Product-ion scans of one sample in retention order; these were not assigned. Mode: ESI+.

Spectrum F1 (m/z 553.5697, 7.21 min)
strong (>30%): 535.5278 265.2724 264.2688
medium (5-30%): 517.5170 283.2824 282.2791

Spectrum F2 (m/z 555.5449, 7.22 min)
strong (>30%): 265.2719 264.2686 535.5257
medium (5-30%): 537.5338 283.2828 253.2709 282.2798 252.2692 517.5200 553.5369 266.2738

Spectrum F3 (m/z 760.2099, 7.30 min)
strong (>30%): 579.5342 184.0733

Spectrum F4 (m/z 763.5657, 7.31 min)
strong (>30%): 184.0732
medium (5-30%): 185.0759 761.1575
weak (<5%): 760.5828

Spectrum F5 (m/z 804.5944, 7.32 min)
strong (>30%): 637.5555 778.5733
medium (5-30%): 663.5731 184.0728

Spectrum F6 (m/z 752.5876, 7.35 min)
strong (>30%): 361.2750 392.2934 742.5367 611.5401
medium (5-30%): 484.2835 601.5167 699.4940 599.5051
weak (<5%): 634.5415 307.2994

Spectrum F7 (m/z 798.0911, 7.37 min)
strong (>30%): 184.0732 785.6531
medium (5-30%): 785.5839 784.5837 185.0762
weak (<5%): 726.5141 762.6031

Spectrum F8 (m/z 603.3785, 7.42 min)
strong (>30%): 265.2622 271.2074 370.3561 264.2684 145.1146
medium (5-30%): 59.0633

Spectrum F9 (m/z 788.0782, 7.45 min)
strong (>30%): 184.0735
medium (5-30%): 786.0929
weak (<5%): 184.9610 124.9997

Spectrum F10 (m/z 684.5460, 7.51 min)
strong (>30%): 337.2741 667.5308
medium (5-30%): 339.2897 387.2880 649.5200 313.2538
weak (<5%): 295.2436

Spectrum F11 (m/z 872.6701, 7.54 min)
strong (>30%): 814.6332 815.6364
medium (5-30%): 184.0731

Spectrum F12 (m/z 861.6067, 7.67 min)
strong (>30%): 861.6187 814.6328
medium (5-30%): 184.0733 802.5461 678.5522
weak (<5%): 803.6371

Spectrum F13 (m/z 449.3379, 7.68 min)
strong (>30%): 149.0231
medium (5-30%): 391.2880 167.0342 59.0627 279.1595

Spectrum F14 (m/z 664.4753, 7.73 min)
strong (>30%): 608.3971 601.5215 552.3317 603.5268 496.2700 339.2887 638.5656 636.5567 337.2751
medium (5-30%): 340.2919 495.2648 638.6086 338.2783 619.5272 440.2070 607.3951 621.5353 551.3281

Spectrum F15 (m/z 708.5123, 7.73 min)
strong (>30%): 708.5129 663.4547 607.3937 664.4575
medium (5-30%): 551.3311 495.2662 608.3942 552.3345 496.2696 664.5900 701.4095 601.5203 439.2066
weak (<5%): 636.5706 638.5703 701.5891 603.5253 440.2112

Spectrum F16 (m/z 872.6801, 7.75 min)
strong (>30%): 814.6345 814.6874 802.6325 184.0730 830.5789
medium (5-30%): 830.6760
weak (<5%): 813.6855 813.5834 385.2766

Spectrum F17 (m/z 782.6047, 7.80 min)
strong (>30%): 641.5875
medium (5-30%): 184.0730

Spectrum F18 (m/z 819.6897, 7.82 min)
strong (>30%): 819.6926 804.5933
medium (5-30%): 788.6707 760.6231 184.0739 788.6145 761.5884 385.2732 636.6284 420.3239
weak (<5%): 663.5610

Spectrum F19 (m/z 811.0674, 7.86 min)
strong (>30%): 806.6058 184.0728 665.5878
medium (5-30%): 792.6713 793.6782 751.5802 630.6185 264.2685 627.5888 631.6233 752.5816
weak (<5%): 185.0757 612.6069

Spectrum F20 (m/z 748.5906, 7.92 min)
strong (>30%): 607.5659
medium (5-30%): 184.0729

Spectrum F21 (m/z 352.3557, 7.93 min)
strong (>30%): 352.3575
medium (5-30%): 59.0781
weak (<5%): 59.0613 126.0802 57.0370

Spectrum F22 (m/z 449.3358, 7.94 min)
strong (>30%): 59.0625 149.0231 391.2842 449.3374 436.3441
medium (5-30%): 279.1605 167.0300 209.0800 288.2390

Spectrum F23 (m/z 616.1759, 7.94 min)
strong (>30%): 616.1789 478.3956 391.2824
medium (5-30%): 436.3396 557.1740 449.3557 279.1607
weak (<5%): 175.1344 436.3737 149.0236 449.3034 102.1287

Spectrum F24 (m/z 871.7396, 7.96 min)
strong (>30%): 848.6488 790.6302 813.6830
medium (5-30%): 184.0726 828.6512 871.7416
weak (<5%): 811.6724 848.5568 828.5772

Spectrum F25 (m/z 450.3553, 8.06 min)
strong (>30%): 59.0626
medium (5-30%): 60.0827 391.2866 264.2712 149.0216

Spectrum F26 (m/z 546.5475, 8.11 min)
strong (>30%): 436.3457 149.0223 391.2840 151.0956 546.5521 279.0965
medium (5-30%): 167.0340 219.0571 195.0169 279.1534 89.0627 133.0840 265.9669 209.0801 200.0314
weak (<5%): 195.0580 237.0632

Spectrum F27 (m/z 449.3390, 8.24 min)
strong (>30%): 413.2640
medium (5-30%): 59.0618 449.3344 301.1429

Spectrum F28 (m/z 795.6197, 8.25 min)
strong (>30%): 669.5406 795.6092
medium (5-30%): 664.5971 629.5493 669.5935 569.4374 537.3953
weak (<5%): 339.2909 667.4133 365.3028 367.3188

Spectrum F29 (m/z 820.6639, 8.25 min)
strong (>30%): 808.5845 820.6623
medium (5-30%): 667.6021 389.3047 184.0731 669.5413 625.5155 749.5090 795.6111

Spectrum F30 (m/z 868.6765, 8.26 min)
strong (>30%): 842.6636 868.6774
medium (5-30%): 184.0727 820.6638 808.5878 830.5715

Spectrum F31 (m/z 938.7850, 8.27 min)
strong (>30%): 868.6783 842.6638 391.2851
medium (5-30%): 548.5049 475.4149 184.0734 820.6703 149.0236 419.3535 938.7742 830.5810 808.6002
weak (<5%): 279.1595

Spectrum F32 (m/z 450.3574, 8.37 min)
strong (>30%): 59.0621
medium (5-30%): 60.0818 60.0635
weak (<5%): 149.0207 391.2921

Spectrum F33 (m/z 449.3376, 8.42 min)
strong (>30%): 413.2661 59.0616
medium (5-30%): 449.3380 149.0223 391.2854

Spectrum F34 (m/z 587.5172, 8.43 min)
strong (>30%): 413.2650 478.3873 587.5144 59.0631
medium (5-30%): 449.3418 478.4132 301.1405 216.9798

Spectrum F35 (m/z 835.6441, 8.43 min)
strong (>30%): 815.7004 184.0732
weak (<5%): 776.5904

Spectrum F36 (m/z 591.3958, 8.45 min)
strong (>30%): 591.3956
medium (5-30%): 391.2858 436.3387 502.5096 429.3778 502.3781
weak (<5%): 147.1144 502.4273 347.1791 149.0216 485.3431 441.2814 436.3234 167.0280 502.5333 385.2266 347.1948 59.0604

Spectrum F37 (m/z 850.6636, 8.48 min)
strong (>30%): 834.6809 850.6676
medium (5-30%): 834.6052
weak (<5%): 184.0729

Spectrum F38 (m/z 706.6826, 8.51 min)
strong (>30%): 706.6824
medium (5-30%): 59.0623 680.6652 670.6089
weak (<5%): 663.4514 630.6191 607.3877 495.2638 264.2673 551.3289 648.6274 680.5782 662.6458

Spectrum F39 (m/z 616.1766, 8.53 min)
strong (>30%): 604.6040 264.2681 616.1811
medium (5-30%): 604.5391 282.2801 586.6028 604.6439

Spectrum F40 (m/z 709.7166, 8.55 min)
strong (>30%): 630.6169 654.6389 645.5988 264.2676 648.6299 644.5944 709.7150
medium (5-30%): 88.1127 693.6019 636.6261 282.2794 693.5558 645.5541 618.6149 604.6023 600.6122 645.5301 693.4323

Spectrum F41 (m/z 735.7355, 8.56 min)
strong (>30%): 727.5644
medium (5-30%): 735.7361 630.6165 359.2184 88.1123
weak (<5%): 654.6420 709.7064 645.6016

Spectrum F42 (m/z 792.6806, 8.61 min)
strong (>30%): 792.6764 369.3518 722.6073
medium (5-30%): 722.5051 493.3913 603.5381 687.5668 88.1121
weak (<5%): 491.3769 495.4154 184.0722 319.2272 519.4062 607.5743 666.6076 722.5452

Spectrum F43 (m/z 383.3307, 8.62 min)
strong (>30%): 383.3316
medium (5-30%): 279.0904 219.0568 149.0225 195.0152 195.0522
weak (<5%): 237.1005 237.0672 177.0432 279.1508 279.2263 173.0498 81.0695 219.0933 191.0667 279.1284 177.0069 171.0326

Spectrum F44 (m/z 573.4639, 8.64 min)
strong (>30%): 478.3901 573.4705 413.2711 475.2990
medium (5-30%): 492.3869 492.5209 429.3683 492.4077 391.2787 363.1705 492.4599 436.3391 59.0612 149.0200 307.1121 279.1579 59.0706

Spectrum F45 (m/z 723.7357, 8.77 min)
strong (>30%): 370.3555 369.3517 723.7336 656.5816
medium (5-30%): 645.4424 439.3777 88.1124 618.6208 688.5789 301.2150 411.3459 495.4398 467.4104 636.6313 383.3176 706.5891
weak (<5%): 706.5083 161.1309

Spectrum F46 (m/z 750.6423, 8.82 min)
strong (>30%): 727.5663
medium (5-30%): 750.6390 359.2202

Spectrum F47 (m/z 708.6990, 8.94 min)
strong (>30%): 708.6979
medium (5-30%): 59.0621 632.6348 682.6682 664.6578
weak (<5%): 409.3314 264.2680 650.6493 682.6012 614.6229 411.3465 575.5052 646.6458 435.3463 282.2801 663.4604 577.5266 603.5372

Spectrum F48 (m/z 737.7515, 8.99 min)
strong (>30%): 672.6277 737.7508
medium (5-30%): 88.1123 632.6348

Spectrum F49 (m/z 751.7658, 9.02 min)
strong (>30%): 710.3841 711.3807
medium (5-30%): 751.7645 529.4631 102.1278 709.3800

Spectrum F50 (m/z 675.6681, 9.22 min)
strong (>30%): 640.6303 360.3531
medium (5-30%): 675.6674

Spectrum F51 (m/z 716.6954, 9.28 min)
strong (>30%): 711.5677 716.6905 59.0623
medium (5-30%): 703.6970
weak (<5%): 343.2257

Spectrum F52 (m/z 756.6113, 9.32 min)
strong (>30%): 756.6094
medium (5-30%): 696.5901 736.6456 355.2522 439.3778 373.2636 575.5076 463.3784
weak (<5%): 437.3630 184.0732 415.3051 337.2381 397.2971 701.5768 369.3532 679.6267 449.2942 714.5946

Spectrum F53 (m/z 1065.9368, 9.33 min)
strong (>30%): 391.2849 640.6293
medium (5-30%): 881.7596 675.6675 1065.9454 916.7972 149.0226 599.5064 601.5204 279.1587

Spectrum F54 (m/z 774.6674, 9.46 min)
strong (>30%): 774.6766 745.6266
medium (5-30%): 88.1124 184.0730
weak (<5%): 756.5549 745.7289

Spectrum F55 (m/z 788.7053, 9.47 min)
strong (>30%): 491.4105 184.0732 599.5044 601.5197
medium (5-30%): 771.6508 489.3942 774.6759 493.4247
weak (<5%): 185.0762

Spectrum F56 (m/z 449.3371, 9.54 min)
strong (>30%): 413.2695 59.0626 391.2861
medium (5-30%): 149.0227 449.3380 436.3421 383.3277

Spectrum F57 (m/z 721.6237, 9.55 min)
strong (>30%): 579.5372
medium (5-30%): 721.6260 694.5447 369.3562 663.4577 413.2747 663.5680 580.5449
weak (<5%): 59.0617

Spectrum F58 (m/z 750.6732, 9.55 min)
strong (>30%): 579.5353 721.6265 721.4803 750.6808
medium (5-30%): 88.1124 694.5377 663.4440 369.3524 694.6166 413.2631 721.5350 721.3707
weak (<5%): 721.5674

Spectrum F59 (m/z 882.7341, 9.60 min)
strong (>30%): 864.7099 882.7347
medium (5-30%): 543.4387 591.4993 817.6068 853.6868 623.5034 599.5034
weak (<5%): 565.4846 567.4410

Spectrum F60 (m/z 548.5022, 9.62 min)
strong (>30%): 492.4052 475.4128 419.2281 475.2946 363.1751 393.2865
medium (5-30%): 419.3526 149.0590 548.5074 107.0486 492.1514 492.3393 167.0690 307.1057 531.4834 468.4033 251.0498 325.2139

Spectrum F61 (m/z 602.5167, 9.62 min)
strong (>30%): 548.5107 475.4131 419.3520 492.4021 602.5169 88.1125 492.4221
medium (5-30%): 419.2480 548.4169 167.0688 149.0586 363.1814 451.3661 363.1690
weak (<5%): 548.2368

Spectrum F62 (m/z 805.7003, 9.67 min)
strong (>30%): 413.2677 769.6334 805.7032 803.5468
medium (5-30%): 803.6875 414.2691 760.5882 415.2736 785.7560 622.4915 184.0737 59.0619 746.4792 803.6573 787.7469 803.7656 743.4655
weak (<5%): 803.6248

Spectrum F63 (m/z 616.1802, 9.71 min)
strong (>30%): 616.1766 478.3860 515.4135
medium (5-30%): 329.2114 532.4453 143.0144 532.4163 557.1616 347.2209
weak (<5%): 429.3755 515.3660 391.2778 429.2538 532.3771 391.2038 161.0307

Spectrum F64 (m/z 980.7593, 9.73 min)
strong (>30%): 963.7265 821.6638
medium (5-30%): 980.7551 854.7209 291.2327 831.7176 599.4993 655.4939 854.5807
weak (<5%): 816.7144

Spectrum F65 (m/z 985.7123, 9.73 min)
strong (>30%): 963.7300 985.7117 821.6635
medium (5-30%): 980.7513 655.4935 854.7229 291.2314
weak (<5%): 981.2767

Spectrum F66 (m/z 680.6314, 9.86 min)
strong (>30%): 680.6315 663.4586
medium (5-30%): 495.2638 551.3309 369.3490 607.4023 663.4966
weak (<5%): 607.3872 353.3310 285.2599

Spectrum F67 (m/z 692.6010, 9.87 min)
strong (>30%): 680.6281
medium (5-30%): 692.6022 663.4565 607.3876 369.3506 551.3297 495.2602 675.5713
weak (<5%): 257.2248

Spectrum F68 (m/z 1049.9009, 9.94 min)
strong (>30%): 1049.9004
medium (5-30%): 973.7256 184.0724 992.7749
weak (<5%): 992.7050 1031.9070 671.5065 647.5030 793.6592 992.6464 767.6375

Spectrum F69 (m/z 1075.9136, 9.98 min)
strong (>30%): 1075.9166 994.7849
medium (5-30%): 184.0731 649.5175 647.5029
weak (<5%): 673.5166

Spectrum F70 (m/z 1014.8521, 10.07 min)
strong (>30%): 925.7260 1014.8419
medium (5-30%): 985.7928 925.8016 903.7358 985.7020 88.1128

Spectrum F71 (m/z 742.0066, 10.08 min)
strong (>30%): 742.0115
medium (5-30%): 577.8469 659.9352

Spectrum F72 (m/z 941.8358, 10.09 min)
strong (>30%): 937.7977
medium (5-30%): 941.8307 924.8020 88.1123

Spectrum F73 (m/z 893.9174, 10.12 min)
strong (>30%): 858.7566 561.4900 599.5057
medium (5-30%): 841.7300 573.4901
weak (<5%): 587.5060 559.4725 575.5029

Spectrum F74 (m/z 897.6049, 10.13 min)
strong (>30%): 600.5063 880.7470 599.5031
medium (5-30%): 602.5217 598.4930 601.5217 597.4892 862.7385 894.9004 263.2374

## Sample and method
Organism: Mus musculus
Study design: Mouse dams were fed control, Mediterranean or Western high-fat diets, with or without bisphenol A, before and during pregnancy and lactation. Offspring were weaned onto control diet and their plasma was profiled by untargeted LC-MS at 10 months. The study asks whether prenatal diet affects metabolic programming.
Treatment: maternal Mediterranean high-fat diet, no BPA
Material: plasma
Time: 10 months
Title: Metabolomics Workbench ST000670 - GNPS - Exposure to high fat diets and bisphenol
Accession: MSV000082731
